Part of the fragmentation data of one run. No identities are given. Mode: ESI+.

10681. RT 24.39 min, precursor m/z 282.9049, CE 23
202.0895	100
152.9478	65

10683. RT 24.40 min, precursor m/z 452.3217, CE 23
364.7707	100
205.9420	88
228.9685	83
73.9853	77

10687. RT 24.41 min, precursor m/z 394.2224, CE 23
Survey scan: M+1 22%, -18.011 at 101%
202.0895	100
164.8603	69
125.0349	55
61.0643	54
69.9117	54
60.0233	52
53.9430	50
110.9235	50
63.0892	48
302.2594	46

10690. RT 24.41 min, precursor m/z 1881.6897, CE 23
1162.4576	100
805.9612	98
1426.5345	88
1739.9470	87
1019.0158	87
1430.8007	80
320.6499	80
1016.8087	76
296.3780	76
543.8688	75
417.2002	75
641.3560	74
285.7920	72

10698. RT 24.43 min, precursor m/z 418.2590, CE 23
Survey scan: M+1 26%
225.0635	100
53.9013	95
244.9746	89
360.9127	88

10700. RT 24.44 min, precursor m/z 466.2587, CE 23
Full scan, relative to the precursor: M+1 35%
228.9632	100
88.9781	36
153.8718	29
461.2001	28
79.0715	27
114.0297	27
149.1079	26

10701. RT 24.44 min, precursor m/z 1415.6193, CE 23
202.0895	100
202.0663	60
308.9538	52
254.1410	48
209.1855	47

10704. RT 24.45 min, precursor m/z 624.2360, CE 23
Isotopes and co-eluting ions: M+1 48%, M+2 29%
228.9657	100
530.2260	43
222.7469	41
68.9641	39
291.2948	36
82.9456	34

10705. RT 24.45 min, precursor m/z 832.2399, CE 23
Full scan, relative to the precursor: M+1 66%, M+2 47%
355.0699	100
299.0623	34
221.0846	20
202.0893	20
415.0363	16
281.0504	14
228.9729	11
107.9666	10
691.3453	10
359.0295	9
463.8801	9
228.9600	9
116.0962	8

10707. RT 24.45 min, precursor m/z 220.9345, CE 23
90.9765	100
202.0895	47
90.0683	22
196.9761	22
213.0681	22
169.1241	21
181.0696	20

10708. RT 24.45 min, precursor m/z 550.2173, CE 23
155.0448	100
107.4950	95
60.7236	93
139.4057	89
63.6644	88
160.9826	83
97.6395	77

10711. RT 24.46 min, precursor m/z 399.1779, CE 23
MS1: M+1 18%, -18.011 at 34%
399.1775	100
228.9676	2
70.9769	2
77.8735	2

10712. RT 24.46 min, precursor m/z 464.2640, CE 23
228.9601	100
228.9747	91
428.8850	46
408.2975	45
111.8871	43
233.9095	43
85.9825	41
80.0580	41

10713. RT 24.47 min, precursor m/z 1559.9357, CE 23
228.9692	100
1281.7534	59
516.6746	55
1160.6438	54
598.6972	51
743.0342	51
228.9557	49
315.4308	49
516.8615	46
356.6248	46
152.1942	45
280.0677	44

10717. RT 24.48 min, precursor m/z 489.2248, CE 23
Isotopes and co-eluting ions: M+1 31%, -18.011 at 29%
489.2252	100
228.9597	11
228.9744	11
400.9865	8
172.2192	6
94.1110	5
283.8792	5
325.9328	5
278.1387	5

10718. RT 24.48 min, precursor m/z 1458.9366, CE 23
228.9730	100
202.0894	51
228.9576	50
1438.7638	40
565.6740	36
390.4402	31
372.8184	28
481.3390	28
473.0678	28
500.1854	27

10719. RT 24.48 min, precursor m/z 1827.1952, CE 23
202.0892	100
307.2055	84
422.7100	81
1085.6604	77
427.5112	72
521.3101	71
305.6756	70
209.4820	69
642.7025	68
159.3656	67
191.3603	67
166.0082	61

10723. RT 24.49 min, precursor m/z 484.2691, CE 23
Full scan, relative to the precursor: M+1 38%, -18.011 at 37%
484.2750	100
202.0895	57
325.2924	37
182.9447	31
147.9198	29
131.9951	28
88.9924	27
64.0086	26
52.0380	26
201.9781	26

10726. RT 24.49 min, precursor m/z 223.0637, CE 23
223.0636	100
134.1382	33
100.0460	23
60.0198	21
101.0853	20

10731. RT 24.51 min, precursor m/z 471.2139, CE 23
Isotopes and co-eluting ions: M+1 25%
471.2157	100
228.9715	64
228.9561	39
216.1735	20
105.9557	19
149.1229	17
52.0367	16

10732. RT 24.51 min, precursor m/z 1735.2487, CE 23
151.4962	100
215.7469	89
416.1924	83
726.4313	78
408.1488	78
209.7865	77
161.3607	76
751.6750	75
577.3507	73
713.8079	70
166.0312	69
741.5231	66

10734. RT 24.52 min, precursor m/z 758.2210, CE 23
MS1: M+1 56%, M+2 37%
299.0616	100
429.0879	54
503.1071	42
355.0701	41
415.0375	39
281.0506	37
359.0280	37
239.0951	16
221.0849	16
225.0429	14
341.0194	12
202.0893	9
295.1037	7
149.0450	7

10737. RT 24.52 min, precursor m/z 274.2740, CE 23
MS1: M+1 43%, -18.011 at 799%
274.2740	100
134.1218	7
262.8428	7
71.9387	7

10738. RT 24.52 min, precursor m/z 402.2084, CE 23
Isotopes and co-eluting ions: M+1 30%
80.9995	100
345.2161	96
183.8359	94
71.0491	90

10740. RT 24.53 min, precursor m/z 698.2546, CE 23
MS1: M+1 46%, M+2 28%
202.0895	100
239.0957	81
584.0633	68
221.0849	60
241.8127	58

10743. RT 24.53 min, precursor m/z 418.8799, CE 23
228.9623	100
316.2044	62
324.1391	56
193.1885	53
209.9138	51
74.0257	47
86.9745	46

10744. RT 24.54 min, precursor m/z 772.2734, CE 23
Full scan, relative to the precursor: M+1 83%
202.0775	100
487.0379	20
88.9783	20
733.1210	20
221.0847	19
203.0829	19
107.9664	18

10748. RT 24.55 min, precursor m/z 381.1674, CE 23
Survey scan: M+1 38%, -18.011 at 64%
381.1672	100
202.0777	36
203.0821	6
52.0158	6
142.0594	6
130.9447	6
129.9578	5

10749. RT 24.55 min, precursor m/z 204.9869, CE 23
204.9867	100
202.0779	53
88.9782	17
157.0666	10

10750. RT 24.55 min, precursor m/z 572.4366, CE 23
202.0779	100
552.3441	25
223.2739	24
307.0707	24
235.7710	22
203.0814	21

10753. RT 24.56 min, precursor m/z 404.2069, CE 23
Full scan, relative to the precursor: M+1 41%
202.0774	100
228.9727	20
98.9928	19
120.0386	19
240.1752	19
375.4429	19
117.0165	16

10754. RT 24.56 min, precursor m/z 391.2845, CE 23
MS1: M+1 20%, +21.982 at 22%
202.0776	100
228.9651	28
309.3251	19
364.0022	19
220.2389	18
243.7410	17
77.9549	17
84.9405	16
72.0688	16

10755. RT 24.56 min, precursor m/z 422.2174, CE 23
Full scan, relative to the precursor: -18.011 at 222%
202.0777	100
228.9606	50
228.9757	31
203.0822	17
72.9604	16
126.1175	16
140.1841	16
102.8595	15
61.0175	15
186.0622	15
350.9265	15
257.2498	14

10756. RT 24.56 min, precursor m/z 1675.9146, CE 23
202.0783	100
1141.6361	24
168.6256	24
170.3699	23
328.9311	22
1116.3402	22
322.3188	20
202.0910	18

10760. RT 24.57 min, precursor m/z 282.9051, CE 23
202.0778	100
141.9544	18
212.9742	18
88.9779	15

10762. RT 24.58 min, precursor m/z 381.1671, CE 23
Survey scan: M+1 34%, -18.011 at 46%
202.0779	100
71.9830	15
228.9676	14
356.3215	14
149.1077	13
102.9930	13

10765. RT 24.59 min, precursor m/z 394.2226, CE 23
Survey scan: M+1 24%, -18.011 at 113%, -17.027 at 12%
169.7947	100
88.9782	81
303.8350	79
301.7768	74
207.2540	72
164.9693	71
91.9717	68

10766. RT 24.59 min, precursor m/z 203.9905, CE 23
203.9907	100
202.0895	29
154.1629	16
53.9227	15
111.0977	14
103.0439	13

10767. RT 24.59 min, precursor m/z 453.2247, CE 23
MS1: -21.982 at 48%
453.2251	100
202.0894	57
336.1120	31
160.8807	29
75.1102	28
77.9348	28
72.8926	28
126.8548	27
303.6873	26
426.7380	26
95.0031	25
337.3214	24

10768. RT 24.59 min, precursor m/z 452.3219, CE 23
184.8560	100
341.8272	91
184.1402	81
245.8958	80

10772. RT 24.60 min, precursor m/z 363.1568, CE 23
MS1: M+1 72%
363.1564	100
350.1268	17
104.0591	17
63.8975	16
210.9791	15

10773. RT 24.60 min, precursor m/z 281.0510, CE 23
281.0521	100
128.1133	40
209.1479	37
51.9907	37
106.9520	37

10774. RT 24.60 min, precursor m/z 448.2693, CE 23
68.0080	100
52.0822	90
260.1226	85
79.0840	84
334.8550	83
345.3126	82
396.0840	79
221.1422	78
168.9275	78

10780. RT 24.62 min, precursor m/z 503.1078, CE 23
299.0620	100
415.0383	51
167.0560	44
281.0507	40
271.9445	32
419.3066	32
425.7088	30
293.9752	30
116.9844	29
101.9820	28
72.8922	27

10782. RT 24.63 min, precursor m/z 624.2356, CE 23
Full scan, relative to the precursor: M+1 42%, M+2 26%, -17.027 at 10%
228.9635	100
580.6457	74
92.0270	74
298.8268	70
134.9979	67
138.8880	60
117.9097	59
105.8935	59

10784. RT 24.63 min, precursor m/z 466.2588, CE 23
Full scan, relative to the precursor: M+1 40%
228.9661	100
55.9494	24
260.9670	24
195.7941	23
440.9456	23
112.9973	21
86.1109	21
107.9590	20

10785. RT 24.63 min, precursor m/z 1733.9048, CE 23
202.0893	100
685.2812	77
1098.0902	73
708.0529	72
165.8634	69
228.9596	67
351.7181	64

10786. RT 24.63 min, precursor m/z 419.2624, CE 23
200.0992	100
149.9678	96
74.0142	95
393.8096	88
81.0563	77

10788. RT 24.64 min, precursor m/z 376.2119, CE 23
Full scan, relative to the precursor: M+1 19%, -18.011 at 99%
203.2037	100
137.8773	92
135.0789	90
105.8701	87
178.9583	80
157.9741	76

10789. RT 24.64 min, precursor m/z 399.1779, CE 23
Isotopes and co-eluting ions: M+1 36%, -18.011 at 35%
399.1774	100
228.9697	3
64.9160	2
69.9315	2
116.9515	2
74.0836	2
166.0357	2
106.8798	2

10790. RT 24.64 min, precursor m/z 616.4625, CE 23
228.9723	100
228.9575	62
436.4981	49
150.0223	46
536.1160	35
128.0628	33

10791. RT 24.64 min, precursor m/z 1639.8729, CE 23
1417.6354	100
1402.5154	99
1103.9929	97
308.0925	97
604.5035	88
1249.0371	88
151.9761	85
276.6349	84
858.3704	84

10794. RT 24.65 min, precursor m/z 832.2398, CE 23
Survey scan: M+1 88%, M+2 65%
355.0705	100
299.0623	41
202.0894	22
281.0519	21
415.0359	18
107.9669	15
138.1204	14
524.5037	13
183.9918	13
631.0884	13
214.9176	12
517.6058	12
596.8865	11
429.0872	11

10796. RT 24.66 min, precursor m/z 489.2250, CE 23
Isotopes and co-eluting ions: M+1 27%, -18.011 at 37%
489.2249	100
480.7064	6
232.0383	5
215.2034	5

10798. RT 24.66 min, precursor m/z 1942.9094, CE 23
202.0893	100
915.7891	64
606.0881	58
1734.0272	57
294.3511	57
256.8191	54

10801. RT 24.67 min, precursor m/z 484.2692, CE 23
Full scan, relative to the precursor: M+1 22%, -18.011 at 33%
484.2751	100
125.9802	43
153.0501	37
337.0315	36
228.9680	35
367.7120	35
390.1609	34
98.9206	32

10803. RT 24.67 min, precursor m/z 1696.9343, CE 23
202.0893	100
232.3769	56
255.6635	54
904.2244	52
964.3795	52
397.0486	52
252.8505	51
526.1013	51
1181.1466	51
734.0374	50

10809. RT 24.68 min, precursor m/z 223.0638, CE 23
223.0634	100
58.9309	20
189.8348	18
106.0873	18

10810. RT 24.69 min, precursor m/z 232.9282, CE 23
202.0895	100
95.8613	59
98.0853	51
136.8423	48

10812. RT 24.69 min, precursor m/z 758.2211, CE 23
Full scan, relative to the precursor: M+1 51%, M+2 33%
299.0615	100
429.0883	53
503.1069	50
359.0280	45
355.0703	39
415.0355	30
281.0504	28
221.0849	18
149.0450	12
225.0439	11
239.0951	10
341.0194	9
167.0554	8
295.1028	7

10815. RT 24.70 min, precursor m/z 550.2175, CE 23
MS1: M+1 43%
202.0895	100
97.0120	59
272.0530	54
248.7489	52
414.9279	51
84.8886	50

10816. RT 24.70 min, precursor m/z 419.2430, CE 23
202.0896	100
250.1687	56
264.8811	54
351.3591	54
194.1919	49

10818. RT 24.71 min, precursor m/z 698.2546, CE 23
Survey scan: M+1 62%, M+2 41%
143.1645	100
307.1420	90
516.8793	89
87.7229	86
131.5666	82
136.5383	76

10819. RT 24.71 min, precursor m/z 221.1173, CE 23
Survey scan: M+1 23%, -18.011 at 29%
221.1171	100
90.9768	20
202.0896	10
78.0773	5
74.0040	5

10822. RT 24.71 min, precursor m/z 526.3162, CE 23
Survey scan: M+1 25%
57.9729	100
312.0773	93
82.8761	90
182.9389	88

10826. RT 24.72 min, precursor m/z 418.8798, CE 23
58.5809	100
91.7088	99
137.5915	97
91.2230	92
78.1487	88
99.7325	86
90.0937	83
63.4273	80
155.0670	79
86.3773	79
78.6865	78

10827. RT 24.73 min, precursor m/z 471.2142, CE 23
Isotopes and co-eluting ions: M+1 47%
471.2136	100
377.9335	16
55.0353	15
247.8947	15
88.9784	15

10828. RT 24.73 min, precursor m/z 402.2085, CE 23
143.9389	100
117.8982	95
123.1235	94
185.1693	91

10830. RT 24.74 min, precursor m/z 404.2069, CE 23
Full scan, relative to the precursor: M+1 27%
88.9783	100
377.9421	93
380.8896	92
315.7763	85
151.0754	85
76.9069	78
56.9728	78

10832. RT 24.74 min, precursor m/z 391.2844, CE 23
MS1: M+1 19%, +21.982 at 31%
59.0867	100
303.0686	90
207.7794	89
103.8943	86

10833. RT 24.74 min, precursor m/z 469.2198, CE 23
469.2189	100
208.1264	26
426.4010	22
261.2188	22
269.7767	21
72.9360	20
123.8995	20
85.8969	20

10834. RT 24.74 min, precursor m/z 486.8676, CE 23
202.0893	100
396.1101	70
216.2186	69
105.0798	67
118.1007	61

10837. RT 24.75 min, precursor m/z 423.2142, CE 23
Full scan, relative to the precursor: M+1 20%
423.2136	100
202.0894	12
264.1513	7
189.9526	6
63.0603	6

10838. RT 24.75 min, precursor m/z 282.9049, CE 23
100.8732	100
86.0296	95
178.7873	88
172.9891	86
178.8665	83

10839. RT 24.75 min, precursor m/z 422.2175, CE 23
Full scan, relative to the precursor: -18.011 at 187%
228.9698	100
252.2379	31
320.0174	28
94.9291	27
55.9648	25
419.5019	23

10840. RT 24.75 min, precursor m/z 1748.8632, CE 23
202.0894	100
1746.2874	65
1122.0519	55
557.6019	51
999.9656	49
1119.5699	48
225.3731	47
1148.2914	47
312.1295	45
233.6051	43

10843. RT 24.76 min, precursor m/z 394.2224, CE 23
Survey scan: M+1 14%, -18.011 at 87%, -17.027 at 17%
88.9783	100
162.1816	88
142.0001	78

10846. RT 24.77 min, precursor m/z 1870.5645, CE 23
202.0893	100
577.9073	54
391.2607	53
751.1062	53

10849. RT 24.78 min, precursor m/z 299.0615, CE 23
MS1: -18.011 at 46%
225.1270	100
68.9067	67
71.9490	61
203.1430	58
127.9967	51
123.8566	49

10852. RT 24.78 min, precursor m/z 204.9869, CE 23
204.9869	100
88.9784	26
71.0743	15
134.0205	13

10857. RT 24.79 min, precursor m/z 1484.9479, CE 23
228.9661	100
684.3758	30
593.8199	24
162.0874	21
567.3188	20
1215.4009	20
1120.6714	20
555.4879	18
296.6867	18
656.9521	18
205.7930	18

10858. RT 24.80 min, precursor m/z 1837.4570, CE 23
202.0779	100
572.0983	20
269.3268	18
589.8570	18
1018.5421	17
367.2707	16
604.3369	16
388.8373	16
201.2639	15
363.4865	15

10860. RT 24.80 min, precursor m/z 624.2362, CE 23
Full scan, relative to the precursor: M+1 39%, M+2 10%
202.0777	100
228.9675	24
401.4519	16
358.9636	15
569.7879	14
174.8582	14
201.0127	14
313.7716	13
89.9286	12

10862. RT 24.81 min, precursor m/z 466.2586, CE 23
202.0776	100
228.9661	21
155.0432	17
367.4497	16
65.9463	13

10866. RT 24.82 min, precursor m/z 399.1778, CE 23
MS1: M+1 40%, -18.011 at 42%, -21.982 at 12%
399.1777	100
202.0777	17
228.9606	3
52.0345	2
225.2673	2
372.3576	2
209.8801	2

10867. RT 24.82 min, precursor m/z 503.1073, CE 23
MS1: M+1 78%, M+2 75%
202.0777	100
228.9670	70
299.0622	69
415.0373	37
281.0518	28
359.0299	18
472.5048	18
444.1985	16
244.8830	16

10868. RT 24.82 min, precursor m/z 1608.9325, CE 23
202.0781	100
228.9611	80
228.9768	32
521.0975	24
205.4945	23
185.5759	21
357.6135	19
1149.9425	19
1003.7554	18
841.6903	18
355.2576	18
154.9420	17
175.8208	17
173.2615	16

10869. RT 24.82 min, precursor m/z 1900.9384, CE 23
202.0778	100
228.9587	42
228.9742	36
907.5367	22
204.4003	21
513.2286	18
212.4844	18
854.0765	17
160.7214	17
398.6298	17
1571.0994	17
399.5724	17
178.1363	16
293.0820	16

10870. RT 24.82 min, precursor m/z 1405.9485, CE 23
202.0779	100
1302.4250	26
947.3714	24
477.4399	22
1259.3734	21
321.1219	20
206.1478	20
934.5820	19
212.9539	19

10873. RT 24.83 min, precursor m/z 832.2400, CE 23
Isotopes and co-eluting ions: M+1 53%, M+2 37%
355.0697	100
202.0779	51
221.0850	22
429.0899	18
299.0620	14
415.0367	14
281.0516	12
228.9648	12
523.6982	8
389.8488	8
548.5650	8

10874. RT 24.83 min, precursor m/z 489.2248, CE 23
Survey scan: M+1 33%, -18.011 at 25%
489.2246	100
202.0777	33
381.7151	6
256.1552	6
93.1117	5
115.8936	5

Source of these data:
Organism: Homo sapiens
Mass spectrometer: Thermo Orbitrap Exploris 240
Strain: HFF-hTERT fibroblasts
Time: 72 hours post infection
Treatment: HCMV infection (TB40/E-GFP)
Material: cultured fibroblast cells
Run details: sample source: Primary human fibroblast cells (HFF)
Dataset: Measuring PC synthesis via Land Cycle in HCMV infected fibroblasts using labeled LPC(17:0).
